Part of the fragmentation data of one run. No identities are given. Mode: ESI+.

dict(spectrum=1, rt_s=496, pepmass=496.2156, msms=[(185.0802, 100), (153.0532, 27), (209.0839, 16), (186.0864, 14), (167.0745, 11), (337.1068, 11), (97.0316, 9), (195.0626, 9), (170.0566, 9), (227.0897, 8), (192.0782, 8), (125.0586, 8), (251.0992, 7), (235.0974, 7), (133.0502, 6), (178.0611, 6), (263.0940, 6), (326.9274, 6), (204.0450, 6), (197.0817, 5), (338.1124, 5), (306.1498, 5), (155.0692, 5), (324.9431, 4), (366.1773, 4), (194.0531, 4), (265.1311, 4), (312.8678, 4)])

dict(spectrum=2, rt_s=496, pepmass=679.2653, msms=[(365.1373, 100), (337.1029, 43), (366.1396, 20), (622.0246, 15), (338.1032, 9), (367.1418, 8), (421.1115, 7), (310.0067, 7), (624.1231, 7), (145.1001, 6), (393.9669, 6), (555.9482, 6), (107.0588, 6), (598.8421, 5), (381.4277, 5), (444.9653, 5), (278.0844, 5), (612.9523, 5), (288.9799, 5), (397.2832, 5), (339.1005, 5), (519.8702, 5), (256.0820, 4), (534.6968, 4), (610.9161, 4), (303.0779, 4), (420.9507, 4), (572.2781, 4)])

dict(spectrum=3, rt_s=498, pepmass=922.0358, msms=[(789.9769, 100), (338.1099, 64), (353.2009, 54), (622.0214, 43), (483.1197, 42), (597.3101, 40), (753.3683, 39), (824.7074, 39), (630.9260, 37), (892.7076, 37), (639.8643, 36), (746.3639, 35), (301.0809, 35), (768.9254, 33), (527.2816, 32), (709.8538, 32), (576.8792, 32), (711.0916, 31), (769.5667, 31), (660.9618, 30), (333.0895, 30), (422.8634, 30)])

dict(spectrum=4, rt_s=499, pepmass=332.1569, msms=[(149.0597, 100), (105.0339, 23), (150.0638, 16), (300.9286, 6), (106.0346, 4), (257.0042, 3), (279.0801, 3), (303.8824, 3), (150.0875, 3), (181.1211, 2), (128.9602, 2), (228.1529, 2), (149.0300, 2), (220.9812, 2), (289.1198, 2), (240.0311, 2), (166.0578, 2), (151.0628, 2), (291.1800, 2), (262.9493, 2), (284.9014, 2), (305.1682, 2), (167.0572, 2), (306.8403, 2), (308.1267, 2)])

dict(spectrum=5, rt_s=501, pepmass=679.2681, msms=[(365.1367, 100), (337.1091, 20), (338.1077, 12), (408.0718, 6), (469.1070, 6), (257.0502, 6), (472.1041, 6), (509.0661, 5), (337.0472, 5), (149.0602, 5), (547.1396, 5), (375.7000, 5), (345.1510, 5), (390.6996, 5), (230.1205, 4), (427.1051, 4), (529.8578, 4), (244.9026, 4), (340.1145, 4), (365.0872, 4), (302.0034, 4), (416.0251, 4), (388.0258, 4), (345.0525, 4), (293.1008, 4), (451.8138, 4), (546.7803, 4), (597.3307, 4)])

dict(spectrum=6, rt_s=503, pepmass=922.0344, msms=[(622.0281, 100), (338.1211, 60), (765.7236, 57), (640.7993, 54), (531.5906, 53), (365.1367, 50), (565.9587, 48), (295.0496, 45), (720.5422, 45), (477.6932, 44), (710.8356, 44), (752.9790, 41), (684.1990, 40), (258.1017, 40), (464.8226, 39), (411.9413, 39), (551.0207, 39), (295.7727, 38), (241.0493, 38), (356.8057, 38), (430.4563, 38), (879.2242, 38)])

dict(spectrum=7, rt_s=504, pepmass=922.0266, msms=[(622.0311, 100), (558.3643, 50), (623.0421, 46), (244.1092, 43), (707.4164, 42), (646.1608, 42), (223.0861, 37), (229.0524, 35), (535.3098, 34), (547.0710, 30), (752.9892, 30), (459.4201, 30), (645.1183, 29), (509.7824, 29), (578.7251, 28), (567.8093, 28), (495.9182, 28), (748.1443, 26), (785.0461, 26), (698.3981, 25), (279.8144, 25), (351.1732, 25), (749.1235, 25)])

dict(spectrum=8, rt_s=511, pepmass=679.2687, msms=[(365.1349, 100), (337.1036, 76), (366.1378, 20), (622.0347, 13), (229.0561, 9), (298.0987, 8), (338.1194, 8), (367.1410, 7), (268.0744, 7), (511.1266, 6), (410.3724, 6), (336.1393, 6), (411.8825, 6), (325.8951, 6), (462.0128, 5), (245.1094, 5), (334.1708, 5), (448.9012, 5), (146.9919, 5), (256.0181, 5), (571.1448, 5), (526.9662, 5), (556.3079, 5), (330.9863, 5), (570.0056, 5), (676.7716, 5), (235.0449, 5), (355.0224, 5)])

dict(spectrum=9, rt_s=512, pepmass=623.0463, msms=[(540.0056, 100), (558.0173, 36), (477.9886, 36), (393.9716, 24), (475.9940, 20), (455.9870, 20), (415.9728, 20), (413.9756, 18), (331.9537, 13), (541.0094, 11), (351.9622, 9), (289.9427, 7), (457.9832, 6), (478.9867, 5), (353.9540, 5), (373.9648, 5), (269.9392, 5), (287.9459, 4), (349.9615, 4), (395.9659, 4), (291.9400, 4), (391.9760, 4), (333.9493, 4), (290.9270, 4), (311.9442, 4), (559.0157, 4)])

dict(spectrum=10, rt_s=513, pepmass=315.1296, msms=[(149.0602, 100), (105.0334, 34), (150.0639, 13), (161.0659, 4), (248.0866, 4), (251.0820, 4), (237.0626, 3), (111.0692, 3), (257.0062, 3), (151.0383, 3), (127.0786, 3), (248.9732, 3), (212.9975, 3), (107.0883, 3), (106.0351, 3), (177.0667, 2), (261.1037, 2), (172.1019, 2), (200.1543, 2), (151.0663, 2), (271.0942, 2), (165.0657, 2), (143.0712, 2), (313.2318, 2)])

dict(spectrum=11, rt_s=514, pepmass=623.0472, msms=[(540.0061, 100), (477.9900, 42), (558.0171, 34), (393.9720, 25), (475.9926, 24), (455.9880, 23), (415.9731, 16), (413.9756, 15), (331.9526, 13), (541.0088, 12), (351.9602, 9), (289.9435, 8), (395.9637, 6), (353.9548, 6), (457.9835, 6), (373.9666, 6), (290.9257, 5), (287.9470, 5), (478.9863, 5), (333.9503, 5), (269.9391, 4), (559.0202, 4), (309.9512, 4), (292.9234, 4), (291.9373, 4)])

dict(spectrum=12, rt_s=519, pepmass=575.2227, msms=[(147.0806, 100), (432.0420, 96), (318.1457, 95), (519.1351, 93), (149.0187, 89), (365.1158, 87), (153.0482, 84), (111.0778, 81), (237.0017, 80), (200.1411, 78), (541.0139, 72), (107.0904, 71), (269.0272, 70), (501.1390, 68), (266.0586, 67), (337.1074, 65), (407.0663, 65), (271.1041, 64), (149.0574, 63), (275.0959, 63), (268.0643, 63), (427.2666, 61), (506.7204, 60), (477.9897, 59), (229.0325, 58), (379.0672, 56), (324.1408, 54), (324.9177, 54)])

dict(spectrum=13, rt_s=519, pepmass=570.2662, msms=[(249.1127, 100), (337.1033, 40), (250.1122, 26), (338.1044, 12), (267.1301, 10), (365.1374, 9), (115.0548, 8), (120.0796, 8), (187.0805, 8), (219.0994, 6), (171.1429, 6), (255.1144, 5), (245.1147, 5), (503.8492, 5), (235.0701, 5), (337.9963, 5), (217.0326, 4), (421.1112, 4), (257.1309, 4), (417.0735, 4), (173.0958, 4), (346.9781, 4), (259.0895, 4), (216.0771, 4), (461.7759, 4), (523.1552, 4), (147.0541, 4), (231.1043, 4)])

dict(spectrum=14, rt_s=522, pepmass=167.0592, msms=[(151.0228, 100), (133.0156, 26), (151.0504, 23), (152.0266, 19), (150.9736, 19), (131.9546, 14), (98.0631, 12), (115.0518, 10), (137.0096, 10), (149.0443, 9), (135.0129, 9), (115.0021, 8), (138.9879, 7)])

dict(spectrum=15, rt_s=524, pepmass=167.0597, msms=[(151.0253, 100), (133.0155, 67), (149.0428, 59), (167.0583, 48), (139.1230, 22), (152.0194, 20), (135.0144, 17), (151.1016, 16), (153.0258, 15), (115.0025, 14)])

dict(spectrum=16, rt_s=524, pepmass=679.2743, msms=[(365.1341, 100), (337.1047, 38), (366.1418, 13), (338.1088, 8), (267.1558, 6), (622.0333, 5), (163.0748, 5), (468.9456, 5), (424.9997, 5), (516.7798, 5), (339.1081, 5), (393.9295, 5), (363.0875, 5), (645.7740, 4), (367.1406, 4), (253.0711, 4), (411.4474, 4), (535.0942, 4), (331.1191, 4), (190.0450, 4), (262.0132, 4), (372.9674, 4), (471.8219, 4), (365.1893, 4), (464.7390, 4), (504.1979, 4), (520.9242, 4), (267.0750, 4)])

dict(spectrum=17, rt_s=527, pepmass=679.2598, msms=[(365.1373, 100), (337.1032, 84), (366.1342, 25), (261.1065, 13), (183.0758, 10), (622.0363, 10), (441.9287, 6), (525.3008, 6), (154.1225, 6), (628.0885, 6), (367.1354, 6), (591.6861, 6), (338.1143, 5), (369.0155, 5), (414.8285, 5), (437.1357, 5), (367.2083, 5), (441.0237, 5), (457.9742, 5), (471.7701, 5), (387.0212, 5), (283.0517, 5), (137.0634, 5), (243.0997, 5), (673.9066, 5), (400.9706, 5), (297.0130, 5), (498.1124, 4)])

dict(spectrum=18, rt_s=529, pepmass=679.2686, msms=[(365.1341, 100), (337.1071, 87), (366.1416, 25), (475.0759, 12), (367.1501, 9), (622.0209, 9), (177.0378, 8), (349.1599, 8), (338.1048, 7), (380.1468, 7), (244.1062, 7), (389.2184, 7), (350.9868, 7), (163.0827, 7), (319.1003, 7), (672.4431, 7), (587.0931, 7), (395.0369, 6), (338.0399, 6), (111.0447, 6), (247.0924, 6), (332.0312, 6), (181.0464, 6), (183.0518, 6), (390.0926, 6), (166.0830, 6), (372.9815, 6), (442.3654, 6)])

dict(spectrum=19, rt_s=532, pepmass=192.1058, msms=[(192.1020, 100), (150.0912, 17), (107.0440, 13), (135.0418, 11), (122.0599, 10), (181.0661, 7), (167.0211, 7), (107.0855, 7), (174.0950, 6), (97.0662, 6), (95.0814, 6), (151.0934, 6), (123.0664, 6), (164.0687, 6), (119.0562, 6), (134.0579, 6), (148.0823, 5), (114.9561, 5), (131.0309, 4), (166.0863, 4), (169.0332, 4), (158.9674, 4), (137.9844, 4), (174.1468, 4), (182.0770, 4), (181.1137, 4), (108.0784, 4), (130.9993, 4)])

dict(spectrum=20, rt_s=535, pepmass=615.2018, msms=[(337.1048, 100), (338.1113, 37), (301.0728, 21), (226.0249, 3), (613.2550, 3), (303.0718, 3), (247.0864, 3), (356.0062, 3), (470.9378, 3), (308.1399, 3), (362.0949, 3), (303.1075, 2), (180.8365, 2), (318.9563, 2), (330.0822, 2), (331.1032, 2), (180.9810, 2), (405.0861, 2), (458.9537, 2), (484.8725, 2), (323.0631, 2), (277.1024, 2), (359.9927, 2), (299.0882, 2), (340.1771, 2), (378.8350, 2), (441.0005, 2), (519.9117, 2)])

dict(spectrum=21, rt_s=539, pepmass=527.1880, msms=[(181.0483, 100), (182.0519, 17), (325.0942, 16), (185.0793, 15), (186.0805, 9), (153.0503, 9), (267.1574, 9), (417.4385, 8), (324.0862, 6), (129.9937, 6), (337.0977, 6), (225.1053, 6), (251.1649, 6), (239.1249, 5), (140.0460, 5), (209.0479, 5), (285.0586, 5), (238.9865, 5), (283.1085, 4), (115.0436, 4), (221.1512, 4), (466.2731, 4), (223.0933, 4), (271.1018, 4), (291.0668, 4), (386.9799, 4), (467.0653, 4), (154.0810, 4)])

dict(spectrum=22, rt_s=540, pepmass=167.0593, msms=[(151.0233, 100), (133.0145, 39), (152.0210, 23), (115.0006, 16), (149.0479, 11), (103.0566, 6), (135.0059, 6), (131.0401, 6), (140.0236, 5), (153.9957, 5), (134.0144, 4), (150.0423, 4), (153.0238, 4), (153.0527, 4)])

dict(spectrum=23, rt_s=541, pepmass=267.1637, msms=[(241.0282, 100), (224.9913, 84), (258.9692, 82), (249.1543, 67), (136.0117, 59), (243.0011, 55), (157.0692, 52), (119.0833, 50), (151.0065, 44), (205.0046, 38), (144.1208, 37), (123.0773, 36), (233.1520, 34), (164.9976, 34), (238.9672, 32), (184.0022, 30), (188.9778, 30), (244.0033, 30), (173.1258, 30), (250.1405, 29)])

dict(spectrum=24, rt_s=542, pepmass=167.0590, msms=[(151.0240, 100), (149.0451, 29), (133.0124, 20), (152.0210, 16), (153.0198, 13), (117.9583, 7), (135.0139, 7), (165.1048, 6), (138.9871, 6), (115.0226, 5), (103.0540, 5), (107.0543, 4), (115.0074, 4), (133.0449, 4)])

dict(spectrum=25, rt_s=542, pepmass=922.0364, msms=[(418.0955, 100), (338.1059, 91), (235.0961, 77), (552.1646, 71), (645.7882, 70), (580.4066, 68), (638.8417, 67), (829.0465, 66), (647.9720, 65), (455.2200, 63), (728.2864, 61), (265.1418, 60), (211.0861, 59), (545.2302, 58), (551.0375, 58), (521.0438, 57), (713.0889, 56), (766.3736, 55), (126.0278, 54), (167.0756, 54), (465.9978, 54), (398.1762, 53), (440.1646, 53), (513.1828, 52), (464.8616, 51), (200.1002, 51), (553.9573, 51), (337.0998, 48)])

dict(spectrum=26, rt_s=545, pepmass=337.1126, msms=[(335.1798, 100), (133.1019, 65), (105.0702, 52), (241.0250, 51), (303.9294, 48), (254.9810, 47), (275.1619, 41), (281.9841, 40), (300.0144, 38), (183.1233, 36), (226.1193, 35), (277.0740, 35), (298.0398, 34), (180.0392, 33), (320.9381, 33), (181.0131, 32), (147.0783, 31), (150.0603, 31), (321.1607, 30), (318.2135, 30), (212.9550, 30), (300.9342, 29), (258.9763, 28), (275.0047, 28), (203.1457, 28), (281.0381, 28), (230.9979, 27), (335.1534, 27)])

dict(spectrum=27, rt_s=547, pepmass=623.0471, msms=[(540.0060, 100), (477.9904, 46), (558.0150, 36), (475.9939, 26), (393.9701, 24), (455.9864, 23), (541.0065, 17), (413.9770, 16), (415.9744, 15), (351.9592, 13), (331.9525, 12), (457.9847, 9), (373.9627, 7), (289.9418, 6), (287.9470, 5)])

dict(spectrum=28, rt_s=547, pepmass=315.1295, msms=[(149.0581, 100), (105.0335, 36), (150.0624, 15), (263.0818, 7), (181.0244, 6), (97.0649, 6), (227.0507, 5), (159.0784, 5), (279.1882, 5), (205.0128, 5), (209.1951, 4), (197.0085, 4), (106.0373, 4), (109.0636, 4), (135.1147, 4), (269.0849, 4), (175.1483, 4), (211.0757, 4), (204.1173, 3), (189.0427, 3), (183.1008, 3), (239.8120, 3), (158.9971, 3), (179.0748, 3), (149.0303, 3)])

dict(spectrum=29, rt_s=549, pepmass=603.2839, msms=[(263.0793, 100), (415.1621, 93), (245.0699, 47), (416.1666, 26), (227.0613, 18), (281.0888, 13), (433.1740, 12), (264.0858, 11), (417.1694, 9), (413.1510, 7), (337.1102, 5), (246.0746, 4), (343.1375, 4), (109.0240, 4), (212.1004, 4), (299.3451, 4), (442.1443, 4), (348.1017, 4), (216.1261, 4), (434.1826, 4), (120.9904, 4), (450.2362, 4), (249.0573, 3), (527.5418, 3), (385.9635, 3), (253.1043, 3), (282.0865, 3), (415.0702, 3)])

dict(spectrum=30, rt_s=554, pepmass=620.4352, msms=[(540.0050, 100), (477.9886, 36), (558.0165, 33), (393.9696, 27), (475.9933, 21), (415.9713, 17), (455.9867, 16), (413.9767, 15), (541.0073, 11), (331.9536, 11), (351.9579, 6), (457.9846, 6), (289.9431, 6), (395.9653, 5), (269.9377, 5), (290.9260, 5), (291.9391, 5), (559.0190, 4), (311.9450, 4), (287.9482, 4), (411.9856, 4), (494.0052, 4), (373.9636, 4), (352.9469, 4), (247.9326, 4), (125.9901, 3), (478.9832, 3), (416.9612, 3)])

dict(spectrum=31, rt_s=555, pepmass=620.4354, msms=[(540.0052, 100), (477.9886, 37), (558.0170, 34), (393.9705, 22), (475.9968, 22), (455.9852, 15), (413.9766, 14), (331.9531, 13), (415.9709, 12), (541.0085, 11), (351.9589, 9), (353.9566, 6), (289.9413, 6), (457.9815, 6), (395.9646, 4), (287.9482, 4), (311.9493, 4), (290.9255, 4), (478.9820, 4), (248.9795, 4), (414.9690, 4), (373.9646, 4), (416.9581, 3), (291.9391, 3), (602.0228, 3), (269.9389, 3), (329.9572, 3), (274.9352, 3)])

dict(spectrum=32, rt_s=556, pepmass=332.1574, msms=[(149.0592, 100), (105.0344, 42), (150.0616, 17), (106.0364, 6), (151.0652, 5), (291.1516, 3), (201.0452, 3), (215.1244, 3), (103.0874, 3), (209.1151, 3), (119.0815, 3), (237.0087, 3), (121.0989, 3), (112.0838, 3), (125.0608, 2), (137.0504, 2), (135.9446, 2), (267.1146, 2), (209.0420, 2), (246.0612, 2), (277.0851, 2), (238.9883, 2), (227.0384, 2), (195.0135, 2), (259.1301, 2), (149.1370, 2), (189.0416, 2), (330.1927, 2)])

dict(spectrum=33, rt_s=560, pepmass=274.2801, msms=[(256.2626, 100), (106.0855, 34), (257.2686, 18), (102.0898, 8), (230.2513, 7), (212.2370, 6), (149.0606, 4), (103.0940, 4), (125.9411, 4), (95.0491, 4), (135.0863, 4), (217.0384, 4), (107.0812, 4), (157.1045, 3), (105.0264, 3), (107.0492, 3), (231.2544, 3), (106.0253, 3), (229.0823, 3), (165.0954, 3), (247.1099, 3), (153.0180, 3), (168.0988, 3), (257.2414, 3), (166.0863, 3), (237.1654, 3), (157.1396, 3), (223.0269, 3)])

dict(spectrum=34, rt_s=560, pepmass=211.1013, msms=[(105.0332, 100), (149.0594, 70), (106.0360, 13), (150.0636, 6), (114.0935, 2), (104.9945, 1), (107.0380, 1), (123.1148, 1), (125.0690, 1), (135.0706, 1)])

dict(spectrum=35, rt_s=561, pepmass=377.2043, msms=[(135.0796, 100), (149.0604, 19), (209.1201, 19), (105.0345, 18), (195.0292, 11), (163.9636, 10), (203.9369, 9), (377.2093, 8), (233.0762, 8), (210.1235, 7), (267.0455, 7), (95.0493, 7), (115.0794, 7), (137.1047, 7), (359.9943, 6), (323.0748, 6), (115.0510, 6), (190.1234, 5), (296.9670, 5), (353.9562, 5), (95.0847, 5), (280.9708, 5), (258.9962, 5), (313.9927, 5), (197.0161, 5), (131.0884, 5), (261.9608, 5), (248.9859, 5)])

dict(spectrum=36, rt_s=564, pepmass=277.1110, msms=[(259.0848, 100), (241.0652, 39), (98.9751, 36), (204.0657, 29), (186.0405, 27), (275.2764, 27), (106.8748, 25), (174.0799, 23), (230.0769, 23), (120.0759, 22), (116.9103, 20), (224.0655, 20), (245.1505, 20), (141.0273, 18), (195.1075, 18), (160.0253, 18), (168.9484, 17), (253.9129, 17), (203.0538, 16), (150.0844, 16), (219.0548, 15), (169.1919, 15), (258.9948, 15), (274.2682, 15), (244.9154, 14)])

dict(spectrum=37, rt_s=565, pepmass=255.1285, msms=[(149.0593, 100), (105.0341, 76), (150.0615, 16), (214.7866, 4), (149.0890, 4), (193.9521, 4), (181.0332, 4), (204.0146, 4), (105.0685, 3), (157.0919, 3), (105.0115, 3), (213.1676, 3), (167.0257, 3), (210.1148, 3), (165.0715, 3), (207.0264, 3), (242.0517, 3)])

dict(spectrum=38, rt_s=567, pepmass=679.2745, msms=[(365.1354, 100), (337.1020, 42), (366.1420, 21), (367.2199, 7), (338.1125, 6), (581.1896, 5), (443.1598, 5), (315.0470, 5), (414.1323, 5), (355.9656, 5), (399.0845, 5), (337.0504, 5), (640.5998, 4), (413.2076, 4), (451.2344, 4), (517.6584, 4), (622.0433, 4), (281.1308, 4), (310.2345, 4), (411.0919, 4), (222.8882, 4), (339.1417, 4), (419.1348, 4), (317.2007, 4), (347.1839, 4), (539.2299, 4), (149.0287, 4), (227.0564, 4)])

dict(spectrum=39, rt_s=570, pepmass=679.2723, msms=[(365.1360, 100), (337.1055, 38), (366.1400, 24), (338.1115, 14), (337.0692, 8), (528.6017, 6), (438.7605, 5), (163.0707, 5), (233.1209, 5), (268.0951, 5), (215.0549, 5), (299.0546, 4), (545.0566, 4), (247.1122, 4), (143.1072, 4), (466.0154, 4), (161.0174, 4), (233.0739, 4), (301.9417, 4), (483.0783, 4), (439.1060, 4), (587.8029, 4), (676.2339, 4), (418.2556, 4), (462.0508, 4), (593.1039, 4), (349.0189, 4), (385.0084, 4)])

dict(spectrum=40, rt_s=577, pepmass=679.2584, msms=[(365.1349, 100), (337.1039, 52), (366.1402, 20), (103.0395, 7), (338.1066, 7), (389.8477, 6), (622.0271, 6), (331.1527, 5), (367.1321, 5), (423.0300, 5), (389.0392, 5), (491.8554, 5), (280.8153, 5), (379.2115, 5), (315.0442, 4), (454.9647, 4), (367.1801, 4), (351.1087, 4), (193.0474, 4), (137.1010, 4), (184.0732, 4), (399.2042, 4), (443.5349, 4), (272.8760, 4), (312.9521, 4), (383.3432, 4), (625.3895, 3), (181.1278, 3)])

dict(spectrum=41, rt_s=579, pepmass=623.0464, msms=[(540.0057, 100), (477.9901, 37), (558.0173, 32), (475.9950, 20), (455.9868, 20), (393.9702, 16), (415.9742, 15), (331.9544, 12), (413.9763, 12), (541.0099, 8), (457.9851, 8), (351.9597, 6), (289.9462, 6), (395.9694, 6), (329.9629, 6), (311.9492, 5), (269.9392, 5), (411.9855, 5), (292.9212, 4), (291.9359, 4)])

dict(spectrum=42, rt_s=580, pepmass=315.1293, msms=[(149.0599, 100), (105.0338, 72), (150.0641, 14), (95.0829, 5), (106.0345, 5), (268.1001, 5), (157.1351, 5), (105.0114, 5), (299.1695, 5), (186.9888, 4), (259.0473, 4), (193.9659, 4), (120.9811, 4), (225.0368, 4), (205.1187, 4), (165.0914, 4), (261.0662, 4), (199.1248, 4), (213.1640, 4), (256.8452, 4), (245.0997, 3), (265.9957, 3), (175.9906, 3), (282.8960, 3)])

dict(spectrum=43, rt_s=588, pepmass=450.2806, msms=[(227.1280, 100), (189.1106, 41), (245.1384, 37), (125.0934, 33), (415.2310, 19), (397.2191, 15), (171.0938, 14), (228.1327, 12), (246.1503, 9), (126.0976, 7), (107.0858, 6), (97.1020, 5), (97.1176, 5), (416.2475, 5), (391.2086, 5), (389.1897, 5), (254.8443, 5), (127.0828, 4), (302.0902, 4), (153.0861, 4), (217.1552, 4), (190.1181, 4), (189.1460, 4), (135.0802, 4), (265.0894, 3), (268.2863, 3), (287.9491, 3), (433.2612, 3)])

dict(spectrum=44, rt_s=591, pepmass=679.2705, msms=[(365.1318, 100), (337.1058, 49), (366.1403, 31), (338.1067, 18), (622.0375, 9), (477.2693, 7), (253.9529, 6), (271.1054, 6), (214.9018, 6), (197.0479, 6), (397.1450, 6), (169.0190, 6), (231.0740, 6), (193.0826, 5), (219.0890, 5), (365.1930, 5), (510.3640, 5), (468.0080, 5), (221.1126, 5), (328.9974, 5), (371.9759, 5), (159.0960, 5), (239.1128, 5), (415.1277, 5), (469.1889, 5), (677.2825, 5), (354.8915, 5), (349.1890, 5)])

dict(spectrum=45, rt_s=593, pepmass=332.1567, msms=[(149.0598, 100), (105.0341, 27), (150.0645, 14), (133.9771, 3), (99.0447, 3), (151.0773, 3), (129.0720, 3), (153.0897, 2), (123.0832, 2), (247.1439, 2), (227.0250, 2), (215.0188, 2), (211.0236, 2), (258.0738, 2), (275.1602, 2), (225.2716, 2), (252.8804, 2), (148.9728, 2), (109.0990, 2), (119.0446, 2), (285.3009, 2), (223.0667, 2), (147.1006, 2), (206.9413, 2), (168.9698, 2)])

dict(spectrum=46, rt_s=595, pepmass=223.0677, msms=[(209.0107, 100), (207.0295, 56), (191.0012, 48), (192.0025, 39), (176.1414, 35), (162.9855, 27), (160.9214, 26), (113.0917, 26), (208.0296, 26), (182.9586, 25), (185.0149, 24), (105.0697, 23), (198.9507, 21), (145.0624, 20)])

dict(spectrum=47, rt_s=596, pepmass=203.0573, msms=[(186.0490, 100), (185.0427, 60), (125.0053, 8), (97.0164, 7), (187.0544, 5), (188.0580, 5), (153.0661, 5), (126.0133, 5), (152.0574, 4), (109.0185, 4), (184.0329, 3), (116.0254, 3), (186.0210, 3), (127.0017, 3), (171.0402, 3), (118.9713, 3), (188.0343, 3), (162.0620, 3), (164.9496, 2), (160.0175, 2), (187.0305, 2), (131.9706, 2), (143.0773, 2), (175.9659, 2), (136.1051, 2), (191.9857, 2)])

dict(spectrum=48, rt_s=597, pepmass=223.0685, msms=[(190.9981, 100), (209.0113, 81), (207.0359, 71), (208.0325, 41), (142.0864, 32), (168.0515, 29), (137.0756, 28), (189.1727, 26), (162.9697, 25), (149.0940, 21)])

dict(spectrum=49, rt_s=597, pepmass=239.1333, msms=[(105.0335, 100), (163.0752, 28), (106.0361, 13), (225.0511, 13), (168.1122, 7), (160.9919, 6), (104.9510, 5)])

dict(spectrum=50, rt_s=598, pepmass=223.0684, msms=[(190.9999, 100), (209.0126, 94), (210.0170, 52), (192.9948, 34), (119.9503, 33), (179.0889, 33), (123.0783, 32), (171.0336, 32), (152.0627, 30), (153.0195, 29), (208.0303, 29), (211.0129, 29), (161.0621, 28), (207.0232, 27), (165.0568, 25), (204.1028, 24), (207.0502, 24), (133.0623, 23)])

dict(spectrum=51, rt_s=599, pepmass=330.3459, msms=[(149.0590, 100), (105.0330, 29), (312.3250, 28), (150.0649, 5), (268.2981, 4), (106.0884, 4), (106.0380, 4), (227.0611, 3), (97.0476, 3), (102.0904, 3), (293.2127, 3), (203.1235, 3), (284.3177, 3), (223.0624, 3), (151.0611, 3), (311.2332, 3), (206.1311, 2), (286.2986, 2), (129.0683, 2), (109.0604, 2), (161.1033, 2), (142.9800, 2), (202.9304, 2), (204.0885, 2), (282.9479, 2), (165.1630, 2), (105.0669, 2), (163.1059, 2)])

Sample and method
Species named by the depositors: Colostethus panamansis
MS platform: maXis
Setting: ventral skin
Medium: R2A broth
Extract: ethyl acetate
Project: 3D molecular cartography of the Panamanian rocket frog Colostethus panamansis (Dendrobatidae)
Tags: Colostethus panamansis, 3D molecular cartography, skin-associated bacteria
